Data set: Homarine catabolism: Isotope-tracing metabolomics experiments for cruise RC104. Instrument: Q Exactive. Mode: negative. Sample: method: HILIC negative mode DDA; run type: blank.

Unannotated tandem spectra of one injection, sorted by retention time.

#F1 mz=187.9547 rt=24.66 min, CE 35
mz,intensity
56.9946,100
59.9841,9
60.9874,6
65.0132,5
65.9973,10
68.0129,4
82.0398,5
84.9894,11
91.0289,6
106.0398,5
107.0240,5
119.0238,5
120.0555,5
121.0398,5
122.0349,5
133.0396,5
148.0505,8
149.0347,6
149.9774,9
163.0504,13
163.0618,9

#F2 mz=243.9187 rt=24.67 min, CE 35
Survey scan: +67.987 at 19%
mz,intensity
56.9946,23
162.9592,8
188.9386,100
206.9493,57
243.9187,7

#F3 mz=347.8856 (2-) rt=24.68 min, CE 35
mz,intensity
56.9946,12
162.9592,5
188.9386,100
206.9493,36
294.9034,65
312.9142,35
347.8856,16
400.8676,81
506.8321,11

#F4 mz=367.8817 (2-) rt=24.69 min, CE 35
mz,intensity
56.9946,6
162.9593,4
188.9387,85
206.9494,33
228.9314,11
294.9036,66
312.9145,37
334.8965,45
347.8858,37
367.8821,8
400.8678,100
506.8322,14

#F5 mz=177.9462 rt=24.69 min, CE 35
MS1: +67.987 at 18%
mz,intensity
65.9973,5
71.9816,100
107.0239,4
137.0346,4
151.0503,6

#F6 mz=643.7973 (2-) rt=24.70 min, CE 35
mz,intensity
188.9386,7
294.9032,7
312.9142,5
400.8675,34
506.8318,17
559.8137,14
612.7960,100
613.2978,22
613.7988,6
718.7613,8

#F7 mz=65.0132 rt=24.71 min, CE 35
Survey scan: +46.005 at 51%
mz,intensity
64.0055,4
65.0133,100

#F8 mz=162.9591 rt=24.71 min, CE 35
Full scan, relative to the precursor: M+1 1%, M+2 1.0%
mz,intensity
56.9946,100
122.9664,65
140.9771,43
162.9592,17

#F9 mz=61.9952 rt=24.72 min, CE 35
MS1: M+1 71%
mz,intensity
60.9918,1
61.9871,98
61.9952,100

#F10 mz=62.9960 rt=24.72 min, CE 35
mz,intensity
62.9961,100

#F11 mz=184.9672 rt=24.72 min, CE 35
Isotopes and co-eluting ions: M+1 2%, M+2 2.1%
mz,intensity
53.9191,71
60.9919,72
62.8895,72
62.9277,60
63.0052,62
73.0971,59
90.9364,56
102.9243,65
104.1014,57
144.9990,73
158.0351,100

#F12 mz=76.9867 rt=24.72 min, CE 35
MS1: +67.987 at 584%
mz,intensity
59.9841,100
76.9868,6

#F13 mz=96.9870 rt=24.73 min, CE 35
mz,intensity
56.9946,100

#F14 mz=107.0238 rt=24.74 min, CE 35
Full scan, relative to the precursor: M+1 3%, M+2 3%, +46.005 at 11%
mz,intensity
64.0055,11
65.0133,100
65.9973,40
107.0240,22

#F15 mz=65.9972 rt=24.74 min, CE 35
mz,intensity
65.9973,100
66.0085,88

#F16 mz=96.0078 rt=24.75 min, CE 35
mz,intensity
50.0024,10
56.9945,12
65.9972,5
68.0129,100
69.0082,5
77.9684,6
96.0078,44

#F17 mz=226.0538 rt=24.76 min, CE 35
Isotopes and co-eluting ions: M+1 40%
mz,intensity
57.0333,67
92.0492,9
141.0005,47
156.0115,100
172.0506,4
199.0619,9
226.0537,65

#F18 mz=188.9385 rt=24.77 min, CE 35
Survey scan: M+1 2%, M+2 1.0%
mz,intensity
56.9945,88
59.9841,15
162.9591,7
188.9386,100

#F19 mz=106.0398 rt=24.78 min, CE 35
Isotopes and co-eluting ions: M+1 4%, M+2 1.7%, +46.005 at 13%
mz,intensity
64.0180,10
65.0133,17
65.9973,2
79.0289,1
106.0399,100

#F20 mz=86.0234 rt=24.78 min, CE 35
mz,intensity
51.9964,1
57.9922,4
58.0286,3
59.0126,2
65.0759,1
66.0723,1
73.8859,2
73.8885,2
74.0066,1
74.9411,1
86.0235,100

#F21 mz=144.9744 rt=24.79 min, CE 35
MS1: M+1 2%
mz,intensity
56.9946,100
60.9918,12
78.9984,4
83.0551,5
92.0407,4
100.9844,11
118.0398,15
132.1002,4
139.0045,5

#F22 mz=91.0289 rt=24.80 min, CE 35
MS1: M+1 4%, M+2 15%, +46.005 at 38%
mz,intensity
50.0024,24
64.0180,4
65.0133,3
74.9895,6
91.0289,100

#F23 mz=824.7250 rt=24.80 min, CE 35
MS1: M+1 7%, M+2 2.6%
mz,intensity
188.9385,13
294.9046,5
302.0208,5
312.9155,7
400.8677,100
506.8315,27
612.7960,48
718.7620,13
824.7253,96

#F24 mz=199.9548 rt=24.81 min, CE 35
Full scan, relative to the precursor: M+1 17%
mz,intensity
65.0133,7
65.9973,5
80.9156,15
91.0289,5
93.9898,100
94.9917,11
106.0399,4
120.0191,4
120.9712,4
130.0401,5
146.0349,10
158.0350,5
173.0460,16
173.0822,6

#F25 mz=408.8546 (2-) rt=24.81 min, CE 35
mz,intensity
59.0126,5
188.9386,57
204.9127,9
206.9493,27
294.9034,38
310.8775,20
312.9142,26
356.9038,10
400.8676,100
408.8543,10
416.8415,83

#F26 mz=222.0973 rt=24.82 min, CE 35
mz,intensity
65.9974,5
68.0131,5
90.9701,15
97.0394,4
109.0395,4
156.9422,100
200.9322,12
204.9125,6
215.7519,11

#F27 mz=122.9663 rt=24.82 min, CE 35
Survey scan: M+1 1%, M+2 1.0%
mz,intensity
56.9946,100
59.9841,28
65.0133,8
81.0445,7
122.9665,11

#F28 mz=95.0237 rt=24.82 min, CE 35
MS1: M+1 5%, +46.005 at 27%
mz,intensity
50.0024,6
67.0289,7
68.0130,43
76.9688,100
78.9177,7
95.0238,57

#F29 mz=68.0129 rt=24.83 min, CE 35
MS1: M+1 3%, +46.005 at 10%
mz,intensity
50.0024,36
65.9973,3
68.0129,100

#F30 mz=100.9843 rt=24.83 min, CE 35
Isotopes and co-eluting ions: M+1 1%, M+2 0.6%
mz,intensity
56.9946,100
60.9919,51
